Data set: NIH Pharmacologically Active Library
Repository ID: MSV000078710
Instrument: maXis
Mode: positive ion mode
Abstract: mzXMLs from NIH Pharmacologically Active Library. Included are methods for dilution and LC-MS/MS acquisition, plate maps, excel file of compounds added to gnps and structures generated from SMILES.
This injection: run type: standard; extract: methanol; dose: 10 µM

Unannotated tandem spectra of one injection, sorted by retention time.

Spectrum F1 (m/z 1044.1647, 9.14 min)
552.1776 = 0.17, 647.4167 = 0.34, 648.4155 = 0.26, 664.4135 = 0.18, 685.4241 = 0.19,
691.4078 = 0.81, 691.9128 = 1.00, 692.4190 = 0.87, 692.9130 = 0.32, 693.4052 = 0.51,
694.4133 = 0.18, 699.9302 = 0.17, 702.4230 = 0.19, 720.3781 = 0.21

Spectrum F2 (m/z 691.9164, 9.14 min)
351.7298 = 0.23, 383.1513 = 0.17, 393.9950 = 0.18, 403.8012 = 0.18, 469.9772 = 0.21,
495.2474 = 0.24, 551.3266 = 0.31, 610.2268 = 0.18, 622.3997 = 0.22, 663.4648 = 0.19,
667.1456 = 0.20, 686.4299 = 0.18, 688.4451 = 1.00, 689.4426 = 0.50

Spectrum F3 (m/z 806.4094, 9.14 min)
147.0915 = 0.46, 148.1251 = 0.37, 420.1001 = 0.34, 552.1885 = 0.32, 553.1980 = 0.31,
592.2322 = 0.40, 594.2087 = 0.37, 609.2648 = 0.37, 664.3163 = 1.00, 665.3190 = 0.43,
666.3145 = 0.60, 667.3129 = 0.36, 721.3856 = 0.36, 765.3781 = 0.31

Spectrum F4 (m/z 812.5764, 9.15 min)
147.0865 = 0.41, 148.1120 = 0.53, 149.1092 = 0.42, 150.1269 = 1.00, 154.1103 = 0.28,
608.4070 = 0.35, 610.2809 = 0.29, 663.4597 = 0.36, 664.4431 = 0.41, 667.3259 = 0.27,
668.3197 = 0.27, 685.4073 = 0.35, 686.4235 = 0.51, 691.9338 = 0.27

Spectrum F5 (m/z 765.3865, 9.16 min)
106.1006 = 0.32, 108.0832 = 0.64, 157.1034 = 0.35, 167.9514 = 0.38, 356.8358 = 0.35,
552.1901 = 0.36, 553.2070 = 0.36, 648.2707 = 0.36, 664.3187 = 1.00, 685.4281 = 0.50,
693.3167 = 0.42, 725.3685 = 0.49, 726.3704 = 0.51, 727.3813 = 0.36

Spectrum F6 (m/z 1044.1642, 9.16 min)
382.0846 = 0.13, 497.8014 = 0.12, 647.4207 = 0.46, 648.4333 = 0.26, 685.4741 = 0.13,
691.4092 = 0.50, 691.5528 = 0.14, 691.9164 = 1.00, 692.4134 = 0.58, 692.9095 = 0.28,
693.4218 = 0.23, 693.9000 = 0.19, 701.4009 = 0.18, 720.3762 = 0.17

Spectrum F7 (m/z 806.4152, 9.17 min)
142.0950 = 0.20, 148.1133 = 0.35, 149.1190 = 0.18, 594.2227 = 0.25, 610.2426 = 0.22,
648.2880 = 0.27, 649.2903 = 0.20, 650.2906 = 0.27, 651.2869 = 0.19, 664.3204 = 1.00,
665.3265 = 0.31, 666.3083 = 0.32, 667.3219 = 0.22, 765.3779 = 0.35

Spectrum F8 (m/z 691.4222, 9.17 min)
90.9761 = 0.11, 327.0901 = 0.07, 439.2047 = 0.07, 440.2220 = 0.07, 547.7947 = 0.07,
551.3390 = 0.11, 552.3412 = 0.11, 568.5016 = 0.08, 607.3804 = 0.08, 681.4093 = 0.07,
687.4397 = 0.51, 688.4453 = 1.00, 689.4340 = 0.25, 691.4132 = 0.10

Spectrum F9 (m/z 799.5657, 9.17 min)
134.0954 = 0.17, 136.0871 = 0.11, 136.1120 = 1.00, 137.0756 = 0.09, 137.1134 = 0.30,
138.0911 = 0.11, 140.1169 = 0.11, 533.2012 = 0.10, 538.7720 = 0.12, 685.4084 = 0.21,
685.4519 = 0.12, 749.2327 = 0.12, 796.5128 = 0.12, 797.5722 = 0.11

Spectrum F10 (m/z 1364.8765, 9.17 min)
551.3289 = 0.08, 607.3919 = 0.13, 663.4376 = 0.09, 701.4080 = 1.00, 702.4142 = 0.32,
703.4210 = 0.14, 708.5071 = 0.05, 708.5151 = 0.07

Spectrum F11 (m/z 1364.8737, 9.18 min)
495.2845 = 0.06, 496.3187 = 0.04, 551.3224 = 0.09, 607.3934 = 0.14, 608.3809 = 0.06,
663.4479 = 0.19, 664.4545 = 0.07, 666.2299 = 0.05, 701.4042 = 1.00, 702.4107 = 0.33,
703.4059 = 0.17, 706.4283 = 0.04, 708.5050 = 0.05

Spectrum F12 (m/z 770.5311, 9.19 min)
55.0740 = 0.13, 108.0801 = 1.00, 109.0793 = 0.14, 110.0751 = 0.12, 226.9433 = 0.15,
307.0197 = 0.12, 437.2824 = 0.10, 495.2659 = 0.12, 551.3120 = 0.10, 564.9521 = 0.11,
685.4399 = 0.10, 686.4323 = 0.15, 701.4030 = 0.16, 728.3698 = 0.10

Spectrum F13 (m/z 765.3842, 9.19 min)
106.0881 = 0.47, 107.9266 = 0.58, 108.0528 = 0.45, 108.0810 = 0.65, 147.1165 = 0.46,
432.2527 = 0.45, 495.2592 = 0.46, 618.7364 = 0.53, 624.9502 = 0.54, 664.2991 = 0.89,
685.3812 = 0.46, 685.4451 = 1.00, 686.4432 = 0.71, 690.3033 = 0.50

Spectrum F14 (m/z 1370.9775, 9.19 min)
495.2632 = 0.41, 551.3250 = 0.39, 552.3317 = 0.26, 607.3920 = 0.70, 608.3888 = 0.46,
609.4017 = 0.13, 663.4557 = 1.00, 664.4537 = 0.54, 665.4542 = 0.15, 685.4248 = 0.14,
702.4164 = 0.12, 703.3981 = 0.18, 708.5054 = 0.20, 709.5009 = 0.17

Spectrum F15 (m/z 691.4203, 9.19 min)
226.9572 = 0.09, 251.8714 = 0.09, 383.1443 = 0.09, 386.8216 = 0.08, 439.2017 = 0.09,
495.2705 = 0.27, 607.4037 = 0.12, 607.4611 = 0.08, 608.2708 = 0.09, 634.8806 = 0.11,
658.9296 = 0.11, 687.4253 = 0.33, 688.4473 = 1.00, 689.4517 = 0.25

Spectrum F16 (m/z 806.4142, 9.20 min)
144.0810 = 0.36, 553.1918 = 0.25, 591.2119 = 0.26, 592.2229 = 0.44, 594.2237 = 0.30,
608.2451 = 0.59, 609.2617 = 0.33, 648.2761 = 0.29, 649.2875 = 0.48, 664.3207 = 1.00,
665.3031 = 0.47, 666.3118 = 0.25, 667.3198 = 0.32, 768.4037 = 0.26

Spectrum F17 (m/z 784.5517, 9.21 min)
80.9851 = 0.06, 106.0657 = 0.13, 121.0326 = 0.06, 122.0978 = 1.00, 123.0928 = 0.25,
124.0859 = 0.15, 290.1224 = 0.06, 383.1537 = 0.08, 452.7751 = 0.06, 489.7258 = 0.06,
607.3943 = 0.08, 640.5052 = 0.06, 686.4437 = 0.14, 781.9752 = 0.06

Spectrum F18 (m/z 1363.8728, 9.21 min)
227.7827 = 0.04, 263.2614 = 0.04, 551.3191 = 0.04, 607.3959 = 0.05, 663.4512 = 0.10,
685.4148 = 0.09, 685.4521 = 0.09, 701.4062 = 1.00, 702.4070 = 0.45, 703.4073 = 0.15,
704.4181 = 0.05

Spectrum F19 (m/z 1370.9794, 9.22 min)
495.2573 = 0.16, 551.3297 = 0.52, 552.3354 = 0.27, 607.3828 = 0.55, 608.4014 = 0.30,
609.3747 = 0.17, 663.4538 = 1.00, 664.4567 = 0.57, 665.4589 = 0.14, 701.4034 = 0.14,
702.4103 = 0.28, 703.4098 = 0.24, 708.5099 = 0.39, 709.5198 = 0.22

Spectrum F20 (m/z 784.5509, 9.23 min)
86.9294 = 0.08, 107.0749 = 0.10, 114.8643 = 0.08, 122.0975 = 1.00, 122.1388 = 0.07,
123.0947 = 0.19, 124.0925 = 0.15, 125.0906 = 0.09, 439.2080 = 0.08, 495.2781 = 0.11,
496.2648 = 0.10, 551.3262 = 0.12, 607.3935 = 0.08, 685.4184 = 0.09

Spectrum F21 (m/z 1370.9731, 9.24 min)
277.8345 = 0.14, 495.2644 = 0.34, 551.3301 = 0.47, 552.3276 = 0.34, 553.3148 = 0.15,
607.3868 = 0.37, 663.4507 = 1.00, 664.4561 = 0.36, 665.4785 = 0.21, 685.4368 = 0.33,
702.3967 = 0.29, 703.4258 = 0.12, 704.4235 = 0.15, 709.5140 = 0.19

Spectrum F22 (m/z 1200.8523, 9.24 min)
134.9796 = 0.12, 471.8518 = 0.12, 510.3174 = 0.16, 536.3911 = 0.15, 537.3953 = 1.00,
538.3949 = 0.30, 539.3763 = 0.25, 539.4515 = 0.17, 581.4827 = 0.12, 685.4346 = 0.44,
685.5174 = 0.15, 686.4377 = 0.26, 687.4515 = 0.22, 721.3487 = 0.17

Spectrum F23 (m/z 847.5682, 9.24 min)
182.0887 = 0.76, 185.1140 = 0.62, 186.1240 = 0.77, 188.0907 = 0.56, 188.1098 = 0.49,
191.1162 = 0.47, 192.1935 = 0.58, 255.2375 = 0.48, 608.2551 = 0.44, 685.4353 = 1.00,
686.4448 = 0.93, 705.7134 = 0.54, 808.0244 = 0.44, 843.6260 = 0.46

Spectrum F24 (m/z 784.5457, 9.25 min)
89.8822 = 0.21, 93.0590 = 0.17, 107.0766 = 0.19, 107.8503 = 0.27, 122.0963 = 1.00,
123.0938 = 0.18, 123.1195 = 0.18, 383.1513 = 0.23, 439.2125 = 0.31, 452.7964 = 0.18,
495.2722 = 0.24, 534.4658 = 0.18, 685.4299 = 0.22, 686.4426 = 0.24

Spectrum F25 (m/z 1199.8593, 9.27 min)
262.9031 = 0.26, 323.1354 = 0.23, 337.8680 = 0.25, 382.3920 = 0.27, 534.7327 = 0.29,
536.8564 = 0.23, 537.3905 = 1.00, 538.3995 = 0.40, 539.3957 = 0.27, 540.4240 = 0.24,
664.4391 = 0.31, 685.1446 = 0.23, 685.4343 = 0.86, 686.4362 = 0.62

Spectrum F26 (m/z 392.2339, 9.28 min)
102.9265 = 0.25, 132.1015 = 0.24, 147.1165 = 1.00, 149.0263 = 0.26, 161.1288 = 0.22,
174.8614 = 0.23, 208.9180 = 0.25, 251.0206 = 0.40, 252.0223 = 0.27, 269.0262 = 0.54,
287.0316 = 0.22, 293.0597 = 0.25, 305.0400 = 0.45, 305.0981 = 0.23

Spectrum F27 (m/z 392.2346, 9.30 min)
68.9709 = 0.24, 91.0692 = 0.25, 119.0840 = 0.31, 129.0684 = 0.36, 144.9282 = 0.22,
147.1157 = 0.95, 194.9513 = 0.25, 251.0112 = 0.75, 252.0159 = 0.28, 269.0252 = 0.85,
287.0316 = 0.31, 293.0467 = 0.31, 305.0474 = 1.00, 306.0504 = 0.31

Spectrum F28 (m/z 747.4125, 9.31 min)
129.0706 = 0.75, 140.9214 = 0.70, 241.9986 = 0.72, 289.9225 = 0.92, 367.2001 = 0.73,
400.8670 = 0.72, 447.5054 = 0.85, 685.4430 = 0.95, 686.4359 = 1.00, 686.4456 = 0.77,
688.4672 = 0.98, 694.3862 = 0.90, 703.9377 = 0.92, 709.3884 = 0.90

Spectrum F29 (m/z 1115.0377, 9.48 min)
122.0573 = 0.15, 151.0657 = 0.10, 154.0969 = 0.10, 176.0239 = 0.11, 178.0205 = 0.13,
182.8836 = 0.10, 192.0173 = 0.13, 194.0342 = 1.00, 195.0387 = 0.12, 196.0335 = 0.32,
197.0342 = 0.21, 406.8946 = 0.12, 751.1678 = 0.17, 1033.9587 = 0.10

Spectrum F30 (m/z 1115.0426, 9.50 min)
82.0940 = 0.14, 109.1169 = 0.12, 160.9863 = 0.13, 176.0266 = 0.13, 189.9184 = 0.12,
194.0366 = 1.00, 195.0285 = 0.12, 196.0329 = 0.54, 198.1071 = 0.15, 206.0291 = 0.13,
487.5131 = 0.15, 922.0060 = 0.12, 957.8670 = 0.11, 996.4885 = 0.14

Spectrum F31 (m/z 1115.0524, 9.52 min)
165.0136 = 0.11, 178.0205 = 0.10, 181.2240 = 0.11, 189.1867 = 0.11, 191.1023 = 0.10,
193.1327 = 0.12, 194.0355 = 1.00, 196.0335 = 0.50, 204.0277 = 0.11, 797.8950 = 0.12,
843.4232 = 0.13, 909.6005 = 0.11, 947.9323 = 0.11, 1036.1997 = 0.11

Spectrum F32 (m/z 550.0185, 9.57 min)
72.9404 = 0.30, 102.0922 = 0.33, 115.9594 = 1.00, 117.9606 = 0.32, 133.9693 = 0.28,
175.9842 = 0.34, 240.9315 = 0.38, 247.9345 = 0.29, 331.2134 = 0.29, 334.8163 = 0.31,
341.2382 = 0.28, 350.9200 = 0.33, 384.3246 = 0.39, 541.7461 = 0.31

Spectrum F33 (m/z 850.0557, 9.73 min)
154.0253 = 0.30, 311.1173 = 0.26, 350.9128 = 0.32, 425.8181 = 0.25, 531.1855 = 0.34,
583.9760 = 0.28, 624.0060 = 0.30, 651.3045 = 0.34, 662.3373 = 0.29, 673.8710 = 0.37,
676.0197 = 0.28, 679.7996 = 0.26, 721.8242 = 0.35, 807.9949 = 1.00

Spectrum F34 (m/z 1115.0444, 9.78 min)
108.9090 = 0.21, 132.9661 = 0.18, 168.9562 = 0.19, 192.0233 = 0.21, 194.0340 = 1.00,
194.0853 = 0.17, 196.0272 = 0.83, 199.0578 = 0.14, 211.9958 = 0.22, 542.8448 = 0.22,
789.9430 = 0.16, 832.5916 = 0.18, 955.5890 = 0.14, 1111.5315 = 0.18

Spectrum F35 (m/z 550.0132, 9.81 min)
113.9664 = 0.41, 115.9610 = 1.00, 131.9650 = 0.44, 132.9730 = 0.38, 158.9221 = 0.34,
161.0417 = 0.38, 179.8148 = 0.53, 284.8479 = 0.48, 327.9256 = 0.34, 334.8638 = 0.34,
386.8963 = 0.37, 407.8746 = 0.36, 442.7937 = 0.45, 507.1252 = 0.45

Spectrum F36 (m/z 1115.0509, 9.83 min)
63.0618 = 0.21, 150.9948 = 0.15, 192.0142 = 0.13, 192.9834 = 0.14, 194.0344 = 1.00,
195.0362 = 0.17, 195.0766 = 0.12, 196.0331 = 0.45, 211.9930 = 0.13, 711.0103 = 0.12,
782.4542 = 0.14, 895.5972 = 0.12, 1020.3789 = 0.12, 1112.2155 = 0.14

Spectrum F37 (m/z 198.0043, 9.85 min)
117.9370 = 0.34, 120.9518 = 0.37, 127.0752 = 0.05, 128.9555 = 0.30, 130.9680 = 0.50,
138.9618 = 0.58, 146.0157 = 0.37, 156.9788 = 1.00, 169.0754 = 0.48, 172.1012 = 0.32,
176.9866 = 0.36

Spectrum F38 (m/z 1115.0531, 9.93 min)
95.9476 = 0.18, 154.1069 = 0.21, 166.9857 = 0.18, 178.0286 = 0.18, 194.0368 = 1.00,
195.0380 = 0.22, 196.0349 = 0.88, 197.0314 = 0.20, 197.0525 = 0.21, 242.0143 = 0.20,
478.9165 = 0.24, 856.6132 = 0.22, 899.2285 = 0.20, 1017.5775 = 0.20

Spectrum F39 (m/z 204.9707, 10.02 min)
102.9459 = 0.31, 117.0323 = 0.47, 117.9405 = 0.41, 118.9416 = 0.29, 136.0655 = 0.55,
146.0558 = 1.00, 167.9715 = 0.16
